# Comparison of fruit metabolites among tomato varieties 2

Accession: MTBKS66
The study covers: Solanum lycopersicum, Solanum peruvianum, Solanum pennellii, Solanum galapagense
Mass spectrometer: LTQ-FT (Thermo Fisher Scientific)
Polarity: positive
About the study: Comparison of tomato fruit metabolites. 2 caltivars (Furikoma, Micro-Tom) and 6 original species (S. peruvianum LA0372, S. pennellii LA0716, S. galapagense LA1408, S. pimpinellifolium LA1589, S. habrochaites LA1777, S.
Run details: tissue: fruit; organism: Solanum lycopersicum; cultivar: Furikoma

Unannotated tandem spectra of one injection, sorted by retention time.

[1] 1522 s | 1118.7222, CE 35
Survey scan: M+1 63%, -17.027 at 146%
(668.433, 27) / (747.325, 100) / (956.479, 13)

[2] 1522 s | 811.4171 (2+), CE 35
(665.761, 3) / (666.464, 15) / (680.266, 52) / (680.973, 14) / (723.026, 16) / (727.934, 5) / (736.780, 100) / (737.408, 27) / (738.051, 7) / (788.530, 27) / (793.661, 10) / (801.959, 4) / (994.435, 2) / (995.415, 4) / (1065.481, 5) / (1066.494, 7) / (1164.603, 8) / (1165.554, 16) / (1166.527, 6) / (1221.466, 4) / (1222.537, 9) / (1223.557, 4)

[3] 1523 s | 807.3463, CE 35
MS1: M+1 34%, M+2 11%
(592.301, 2) / (594.111, 3) / (613.264, 4) / (624.048, 4) / (634.132, 5) / (636.268, 2) / (645.201, 5) / (652.289, 12) / (682.218, 3) / (684.299, 9) / (721.217, 4) / (731.288, 2) / (739.262, 5) / (743.271, 3) / (753.335, 15) / (757.142, 65) / (761.290, 8) / (771.227, 15) / (775.145, 81) / (789.146, 100)

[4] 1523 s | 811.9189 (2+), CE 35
(666.309, 6) / (666.991, 11) / (680.615, 56) / (681.487, 13) / (723.254, 12) / (724.223, 3) / (728.448, 5) / (736.685, 26) / (737.460, 100) / (789.049, 21) / (794.076, 11) / (794.809, 4) / (802.695, 4) / (1065.550, 3) / (1066.604, 4) / (1067.504, 6) / (1164.474, 4) / (1165.514, 10) / (1166.500, 14) / (1167.613, 3) / (1222.605, 3) / (1223.511, 6)

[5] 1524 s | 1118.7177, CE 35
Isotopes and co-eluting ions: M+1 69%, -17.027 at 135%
(1005.448, 32) / (1058.351, 83) / (1098.835, 100)

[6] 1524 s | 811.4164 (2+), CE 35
(666.236, 16) / (667.058, 5) / (671.485, 3) / (680.239, 52) / (680.960, 16) / (722.975, 19) / (727.768, 3) / (728.513, 4) / (736.795, 100) / (737.501, 34) / (788.500, 21) / (793.756, 11) / (802.153, 4) / (995.400, 3) / (1065.459, 5) / (1066.473, 8) / (1164.458, 7) / (1165.519, 20) / (1166.623, 6) / (1222.550, 8) / (1223.713, 3) / (1359.617, 3)

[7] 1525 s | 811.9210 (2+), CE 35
(666.210, 6) / (666.935, 12) / (680.234, 22) / (680.984, 33) / (722.684, 5) / (723.457, 11) / (728.428, 6) / (736.640, 27) / (737.464, 100) / (738.556, 4) / (788.947, 23) / (793.805, 5) / (794.567, 7) / (996.447, 3) / (1066.540, 5) / (1067.505, 4) / (1164.496, 7) / (1165.620, 11) / (1166.515, 13) / (1167.523, 3) / (1222.517, 6) / (1223.511, 5)

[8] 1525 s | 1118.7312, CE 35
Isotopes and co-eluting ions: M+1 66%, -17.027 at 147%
(636.279, 33) / (664.071, 28) / (667.528, 38) / (794.739, 67) / (795.529, 33) / (890.298, 99) / (1046.332, 50) / (1082.699, 15) / (1086.398, 100) / (1100.649, 50)

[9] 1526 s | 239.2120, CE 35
(81.104, 7) / (89.046, 6) / (126.888, 7) / (128.148, 5) / (131.068, 10) / (133.137, 71) / (150.841, 9) / (179.095, 14) / (180.886, 5) / (183.233, 20) / (193.212, 34) / (195.001, 15) / (197.098, 60) / (199.791, 23) / (203.040, 33) / (208.141, 14) / (210.000, 5) / (211.249, 20) / (212.160, 18) / (221.148, 100) / (223.258, 8) / (230.100, 21)

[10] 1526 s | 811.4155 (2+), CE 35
(308.240, 2) / (665.706, 3) / (666.449, 13) / (680.259, 51) / (680.946, 14) / (722.928, 16) / (727.991, 6) / (736.738, 100) / (737.499, 35) / (788.305, 13) / (789.000, 7) / (793.308, 5) / (793.964, 7) / (802.144, 4) / (995.466, 3) / (1065.450, 5) / (1066.431, 7) / (1164.527, 7) / (1165.549, 15) / (1166.440, 7) / (1221.461, 4) / (1222.510, 6)

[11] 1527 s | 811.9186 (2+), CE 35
(666.145, 8) / (667.080, 13) / (680.184, 27) / (680.925, 63) / (722.724, 5) / (723.406, 15) / (724.116, 3) / (728.207, 6) / (736.903, 55) / (737.559, 100) / (788.851, 17) / (789.551, 10) / (794.295, 15) / (802.744, 5) / (1065.645, 5) / (1066.618, 7) / (1067.512, 8) / (1164.736, 8) / (1165.694, 16) / (1166.594, 16) / (1222.587, 4) / (1223.553, 9)

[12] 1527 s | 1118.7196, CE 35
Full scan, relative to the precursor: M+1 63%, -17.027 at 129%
(667.096, 12) / (807.186, 16) / (833.526, 27) / (850.407, 100) / (1100.324, 8)

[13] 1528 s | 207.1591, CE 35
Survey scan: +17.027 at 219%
(89.107, 23) / (101.046, 2) / (133.063, 58) / (145.057, 30) / (151.121, 100)

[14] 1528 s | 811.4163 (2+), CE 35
(666.201, 12) / (667.022, 5) / (680.222, 42) / (680.976, 13) / (722.945, 16) / (728.115, 4) / (736.353, 15) / (736.977, 100) / (737.888, 3) / (788.494, 22) / (793.569, 9) / (794.579, 3) / (802.270, 3) / (995.381, 3) / (1065.478, 4) / (1066.509, 5) / (1164.490, 7) / (1165.458, 16) / (1166.530, 4) / (1221.536, 3) / (1222.589, 8) / (1223.617, 3)

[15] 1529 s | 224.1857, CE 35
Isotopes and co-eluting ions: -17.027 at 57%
(160.927, 3) / (178.074, 4) / (183.008, 27) / (188.990, 2) / (194.095, 3) / (196.008, 2) / (197.010, 4) / (199.090, 3) / (206.191, 7) / (207.152, 100) / (208.158, 22) / (209.961, 3)

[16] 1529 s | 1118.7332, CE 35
(471.487, 82) / (682.281, 15) / (920.032, 100) / (938.639, 47) / (1012.159, 16) / (1015.256, 75) / (1100.139, 58)

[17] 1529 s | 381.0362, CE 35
(312.050, 38) / (312.962, 100)

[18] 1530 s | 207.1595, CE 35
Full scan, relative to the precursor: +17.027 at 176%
(89.085, 23) / (101.138, 2) / (133.148, 48) / (145.055, 32) / (151.087, 100)

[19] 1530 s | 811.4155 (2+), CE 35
(308.275, 3) / (666.212, 13) / (667.092, 6) / (680.258, 47) / (681.055, 15) / (722.988, 16) / (728.048, 7) / (729.000, 3) / (736.773, 100) / (737.462, 35) / (788.293, 17) / (789.003, 9) / (793.862, 11) / (802.107, 5) / (995.469, 5) / (1065.550, 3) / (1066.428, 5) / (1164.495, 9) / (1165.552, 19) / (1166.452, 5) / (1221.553, 4) / (1222.510, 9)

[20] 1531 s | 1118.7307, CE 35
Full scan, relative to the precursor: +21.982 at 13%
(421.328, 18) / (614.333, 30) / (773.997, 75) / (782.993, 30) / (800.302, 68) / (1068.272, 100) / (1100.302, 23)

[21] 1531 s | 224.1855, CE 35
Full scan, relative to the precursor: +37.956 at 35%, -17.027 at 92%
(112.118, 2) / (158.968, 7) / (161.087, 5) / (168.067, 3) / (178.212, 8) / (183.094, 30) / (186.899, 4) / (193.192, 4) / (196.069, 6) / (196.989, 5) / (203.158, 4) / (207.118, 100) / (208.050, 42)

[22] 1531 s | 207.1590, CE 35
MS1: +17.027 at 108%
(133.049, 52) / (145.044, 34) / (151.106, 100) / (189.173, 5)

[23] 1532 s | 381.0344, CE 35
(311.994, 30) / (312.996, 100)

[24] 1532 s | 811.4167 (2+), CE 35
(666.224, 10) / (667.078, 3) / (680.354, 47) / (681.514, 4) / (722.751, 7) / (723.422, 4) / (727.901, 3) / (736.921, 100) / (737.912, 5) / (788.544, 19) / (793.617, 7) / (802.058, 4) / (1065.506, 4) / (1066.486, 5) / (1067.488, 3) / (1164.661, 7) / (1165.549, 13) / (1166.564, 5) / (1222.530, 5)

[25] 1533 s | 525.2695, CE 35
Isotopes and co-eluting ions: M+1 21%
(159.196, 4) / (173.110, 2) / (174.997, 4) / (179.196, 3) / (185.118, 8) / (189.134, 2) / (191.156, 2) / (193.200, 3) / (199.162, 6) / (201.139, 10) / (203.167, 2) / (231.108, 3) / (241.199, 12) / (259.206, 100) / (261.139, 2) / (277.259, 13) / (481.196, 3) / (489.233, 2) / (507.371, 4)

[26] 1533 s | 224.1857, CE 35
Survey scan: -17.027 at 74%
(97.889, 4) / (135.016, 3) / (140.123, 4) / (147.043, 3) / (152.031, 4) / (154.012, 3) / (159.122, 6) / (161.068, 9) / (162.106, 3) / (168.125, 9) / (182.951, 19) / (187.064, 3) / (188.120, 20) / (189.147, 10) / (189.882, 4) / (193.090, 5) / (194.187, 6) / (196.127, 5) / (197.877, 4) / (207.141, 100) / (208.161, 25) / (215.184, 4)

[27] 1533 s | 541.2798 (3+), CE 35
(491.312, 12) / (497.733, 4) / (509.618, 8) / (525.640, 7) / (680.071, 6) / (736.513, 100) / (737.424, 2)

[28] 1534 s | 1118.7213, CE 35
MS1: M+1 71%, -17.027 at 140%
(325.868, 7) / (776.556, 7) / (851.680, 11) / (903.079, 14) / (908.052, 9) / (1033.219, 18) / (1086.292, 100)

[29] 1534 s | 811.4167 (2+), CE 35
(308.256, 2) / (666.211, 12) / (667.042, 4) / (679.863, 15) / (680.527, 44) / (722.773, 13) / (723.430, 5) / (728.051, 8) / (736.749, 100) / (737.456, 29) / (788.316, 14) / (789.049, 8) / (793.779, 9) / (802.137, 4) / (995.465, 3) / (1065.357, 5) / (1066.489, 7) / (1164.532, 9) / (1165.491, 17) / (1166.504, 7) / (1221.384, 3) / (1222.430, 8)

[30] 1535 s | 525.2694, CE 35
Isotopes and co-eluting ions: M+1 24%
(157.151, 4) / (159.085, 3) / (165.128, 4) / (173.122, 3) / (185.189, 7) / (193.168, 2) / (199.238, 6) / (201.160, 9) / (203.260, 4) / (231.114, 2) / (241.156, 16) / (259.232, 100) / (277.243, 12) / (283.208, 2) / (301.198, 3) / (427.247, 3) / (481.200, 2) / (489.196, 3) / (507.161, 5)

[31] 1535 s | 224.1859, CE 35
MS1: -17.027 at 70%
(150.126, 3) / (154.030, 4) / (160.926, 6) / (161.993, 3) / (166.089, 3) / (177.950, 7) / (180.838, 4) / (182.015, 3) / (183.093, 16) / (187.075, 4) / (189.141, 18) / (190.062, 8) / (196.997, 12) / (201.061, 5) / (207.147, 100) / (208.122, 11) / (209.932, 2) / (210.996, 2)

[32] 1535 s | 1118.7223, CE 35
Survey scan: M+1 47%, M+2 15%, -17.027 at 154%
(683.280, 23) / (791.064, 25) / (800.070, 42) / (956.041, 36) / (1020.055, 32) / (1086.609, 100)

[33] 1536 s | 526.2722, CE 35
(157.138, 4) / (159.126, 4) / (160.116, 3) / (171.019, 3) / (179.216, 5) / (185.112, 7) / (186.148, 8) / (193.222, 5) / (200.210, 7) / (201.127, 5) / (202.147, 6) / (218.225, 3) / (241.210, 8) / (242.204, 12) / (259.180, 99) / (260.156, 100) / (277.295, 9) / (278.305, 10) / (457.849, 4) / (482.295, 3) / (490.335, 5) / (508.349, 12)

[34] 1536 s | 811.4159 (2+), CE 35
(666.157, 12) / (680.239, 52) / (680.954, 15) / (722.984, 14) / (727.806, 3) / (728.678, 3) / (736.319, 15) / (737.004, 100) / (737.918, 5) / (788.344, 15) / (789.107, 7) / (793.208, 4) / (794.013, 7) / (802.198, 4) / (995.470, 3) / (1065.515, 5) / (1066.551, 8) / (1164.499, 6) / (1165.497, 17) / (1166.517, 5) / (1221.610, 3) / (1222.576, 7)

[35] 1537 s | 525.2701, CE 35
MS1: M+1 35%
(157.153, 2) / (159.144, 3) / (165.131, 5) / (171.127, 4) / (173.217, 3) / (185.186, 9) / (193.240, 2) / (201.253, 9) / (203.212, 4) / (231.163, 3) / (241.287, 13) / (259.283, 100) / (277.280, 14) / (283.206, 2) / (481.273, 3) / (489.325, 3) / (507.161, 4)

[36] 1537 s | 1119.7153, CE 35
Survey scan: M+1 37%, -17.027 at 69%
(514.495, 41) / (609.586, 36) / (741.346, 45) / (796.048, 64) / (855.080, 36) / (912.899, 63) / (939.402, 94) / (957.186, 100) / (1021.043, 94) / (1075.398, 72)

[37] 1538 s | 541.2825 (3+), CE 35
(491.337, 13) / (497.755, 4) / (509.695, 8) / (525.585, 7) / (582.809, 3) / (680.035, 4) / (736.497, 100)

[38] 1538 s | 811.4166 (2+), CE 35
(665.695, 2) / (666.317, 9) / (666.952, 3) / (671.771, 3) / (680.272, 46) / (681.051, 8) / (722.750, 11) / (723.578, 4) / (728.112, 5) / (736.954, 100) / (737.929, 3) / (788.287, 14) / (789.051, 7) / (793.663, 8) / (995.463, 3) / (1065.434, 3) / (1066.464, 6) / (1164.673, 7) / (1165.541, 13) / (1166.583, 5) / (1221.499, 3) / (1222.522, 7)

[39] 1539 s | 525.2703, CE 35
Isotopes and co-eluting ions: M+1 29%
(157.116, 4) / (161.148, 2) / (171.140, 4) / (179.189, 2) / (185.214, 7) / (189.232, 2) / (199.247, 7) / (201.190, 10) / (203.165, 3) / (241.280, 11) / (259.310, 100) / (277.224, 11) / (507.283, 6)

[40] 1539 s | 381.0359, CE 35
(311.976, 30) / (312.968, 100)

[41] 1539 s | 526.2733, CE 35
(157.161, 4) / (171.106, 7) / (185.180, 7) / (186.173, 10) / (199.227, 7) / (200.239, 4) / (202.162, 10) / (218.187, 4) / (231.051, 3) / (241.171, 8) / (242.230, 15) / (259.186, 100) / (260.317, 99) / (277.190, 11) / (278.159, 9) / (387.137, 3) / (388.007, 3) / (395.119, 4) / (428.271, 4) / (446.389, 3) / (490.355, 6) / (508.267, 10)

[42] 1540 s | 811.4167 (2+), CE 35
(308.259, 3) / (666.134, 12) / (666.888, 8) / (680.235, 42) / (680.928, 21) / (722.906, 14) / (728.054, 6) / (736.778, 100) / (737.480, 29) / (788.329, 12) / (789.016, 4) / (793.652, 11) / (794.493, 4) / (802.150, 3) / (1065.469, 4) / (1066.478, 8) / (1164.532, 11) / (1165.482, 17) / (1166.477, 4) / (1221.693, 3) / (1222.634, 6) / (1223.618, 4)

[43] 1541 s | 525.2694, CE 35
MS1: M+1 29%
(159.153, 3) / (165.158, 4) / (171.215, 3) / (185.212, 9) / (189.230, 3) / (193.223, 2) / (199.241, 6) / (201.153, 9) / (203.253, 3) / (217.063, 2) / (231.189, 3) / (241.187, 10) / (259.285, 100) / (277.233, 11) / (427.269, 2) / (489.229, 3) / (507.217, 6)

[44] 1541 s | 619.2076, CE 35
(179.118, 11) / (273.098, 16) / (295.146, 20) / (308.033, 100) / (308.973, 75) / (311.221, 13) / (353.157, 15) / (407.481, 13) / (458.435, 12) / (468.157, 17) / (495.279, 17) / (518.539, 15) / (528.645, 15) / (530.398, 10) / (552.357, 15) / (553.798, 26) / (559.059, 38) / (565.862, 11) / (575.331, 18) / (587.216, 57) / (600.326, 10) / (601.337, 48)

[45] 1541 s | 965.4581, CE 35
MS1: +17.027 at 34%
(307.964, 25) / (450.032, 10) / (520.088, 13) / (657.597, 10) / (698.417, 24) / (739.590, 11) / (785.235, 6) / (830.151, 8) / (852.897, 36) / (865.424, 17) / (920.943, 9) / (929.447, 10) / (933.222, 22) / (946.728, 100)

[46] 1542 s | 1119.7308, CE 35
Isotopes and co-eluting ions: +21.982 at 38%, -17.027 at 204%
(649.227, 15) / (689.961, 12) / (726.295, 16) / (763.234, 22) / (791.389, 12) / (830.582, 28) / (867.707, 10) / (1021.031, 100) / (1087.156, 54)

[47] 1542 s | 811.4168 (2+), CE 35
(666.159, 16) / (679.816, 10) / (680.481, 56) / (681.547, 3) / (722.960, 19) / (728.558, 3) / (736.807, 100) / (737.474, 32) / (788.524, 26) / (793.647, 10) / (794.402, 3) / (801.888, 3) / (994.516, 3) / (995.445, 3) / (1065.541, 4) / (1066.488, 9) / (1067.483, 3) / (1164.443, 8) / (1165.524, 22) / (1166.530, 4) / (1221.605, 4) / (1222.492, 9)

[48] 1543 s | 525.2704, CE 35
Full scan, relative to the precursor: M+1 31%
(159.193, 4) / (161.185, 2) / (165.216, 3) / (171.107, 5) / (173.130, 3) / (179.208, 2) / (185.193, 10) / (199.201, 7) / (201.206, 8) / (231.189, 2) / (241.290, 10) / (259.202, 100) / (277.265, 13) / (386.961, 2) / (489.308, 3) / (507.186, 6)

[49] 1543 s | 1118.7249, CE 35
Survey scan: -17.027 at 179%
(536.500, 24) / (619.119, 21) / (788.784, 46) / (794.282, 42) / (829.474, 89) / (920.623, 11) / (955.636, 42) / (956.450, 14) / (979.569, 100) / (1019.879, 37) / (1068.392, 42) / (1101.659, 26)

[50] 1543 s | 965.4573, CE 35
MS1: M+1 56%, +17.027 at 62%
(307.967, 100) / (407.386, 29) / (579.863, 73) / (685.400, 48) / (721.641, 55) / (723.147, 58) / (767.026, 81) / (785.337, 28) / (803.248, 24) / (804.266, 27) / (835.973, 49) / (836.575, 74) / (853.459, 14) / (865.372, 25) / (889.149, 32) / (892.827, 40) / (896.643, 51) / (915.222, 23) / (947.322, 24)

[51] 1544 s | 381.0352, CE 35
(311.921, 29) / (312.934, 100)

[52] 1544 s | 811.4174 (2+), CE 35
(666.160, 14) / (666.977, 6) / (680.205, 47) / (680.937, 20) / (722.796, 16) / (723.551, 7) / (728.008, 7) / (736.764, 100) / (737.472, 33) / (788.315, 20) / (788.971, 9) / (793.654, 7) / (794.483, 3) / (802.188, 5) / (995.511, 3) / (1065.467, 4) / (1066.501, 7) / (1164.516, 9) / (1165.556, 20) / (1166.568, 5) / (1222.522, 10) / (1223.548, 3)

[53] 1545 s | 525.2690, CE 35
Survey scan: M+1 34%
(157.164, 3) / (159.182, 3) / (171.135, 4) / (185.152, 7) / (199.187, 7) / (201.143, 10) / (203.058, 3) / (217.111, 2) / (241.172, 11) / (259.250, 100) / (261.137, 3) / (277.263, 10) / (489.193, 2) / (507.277, 8)

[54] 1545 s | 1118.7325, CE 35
(648.117, 30) / (859.633, 84) / (884.323, 32) / (971.755, 56) / (1006.614, 45) / (1017.008, 100) / (1020.219, 56)

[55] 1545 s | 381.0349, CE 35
(311.976, 28) / (313.012, 100)

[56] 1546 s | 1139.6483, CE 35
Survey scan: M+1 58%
(1010.451, 5) / (1053.590, 3) / (1081.578, 100) / (1082.549, 3) / (1111.630, 4) / (1121.573, 43)

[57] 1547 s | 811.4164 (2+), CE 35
(666.436, 18) / (679.815, 9) / (680.420, 52) / (681.437, 5) / (722.441, 3) / (723.059, 15) / (727.913, 3) / (736.778, 100) / (737.478, 37) / (788.559, 24) / (793.536, 10) / (794.287, 5) / (802.013, 4) / (995.406, 3) / (1065.401, 4) / (1066.418, 10) / (1164.461, 9) / (1165.471, 21) / (1166.448, 5) / (1221.500, 3) / (1222.515, 10) / (1223.491, 4)

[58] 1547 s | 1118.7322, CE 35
(382.048, 27) / (509.469, 27) / (665.274, 10) / (956.668, 32) / (979.390, 22) / (1032.230, 17) / (1075.116, 37) / (1100.844, 100)

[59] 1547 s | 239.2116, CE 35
(85.915, 14) / (95.080, 8) / (105.108, 8) / (113.024, 22) / (119.020, 6) / (133.137, 100) / (135.048, 11) / (151.116, 11) / (167.133, 5) / (177.049, 5) / (179.081, 15) / (180.192, 15) / (193.145, 15) / (195.122, 8) / (196.952, 18) / (197.852, 21) / (204.022, 23) / (205.084, 24) / (211.143, 24) / (221.256, 97) / (223.039, 6) / (230.291, 12)

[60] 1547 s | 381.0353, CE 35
(311.951, 32) / (312.979, 100)

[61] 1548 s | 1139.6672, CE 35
(1010.499, 4) / (1053.498, 3) / (1081.504, 100) / (1082.497, 4) / (1111.609, 2) / (1121.562, 40)

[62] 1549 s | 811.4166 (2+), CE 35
(666.384, 20) / (671.673, 3) / (680.359, 64) / (681.407, 3) / (722.880, 19) / (728.159, 5) / (736.799, 100) / (737.491, 35) / (788.616, 28) / (793.394, 7) / (794.027, 7) / (801.812, 3) / (995.391, 3) / (1065.426, 4) / (1066.494, 8) / (1067.545, 2) / (1164.537, 7) / (1165.562, 19) / (1166.505, 6) / (1221.376, 3) / (1222.492, 8) / (1223.469, 4)

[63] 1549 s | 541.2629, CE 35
(405.045, 4) / (456.203, 13) / (474.819, 8) / (482.028, 11) / (483.847, 5) / (485.312, 2) / (489.155, 3) / (491.356, 100) / (492.202, 5) / (494.599, 2) / (497.857, 33) / (504.033, 4) / (509.734, 81) / (510.588, 3) / (517.003, 2) / (519.780, 3) / (524.915, 7) / (525.613, 32) / (529.326, 7) / (533.325, 4)
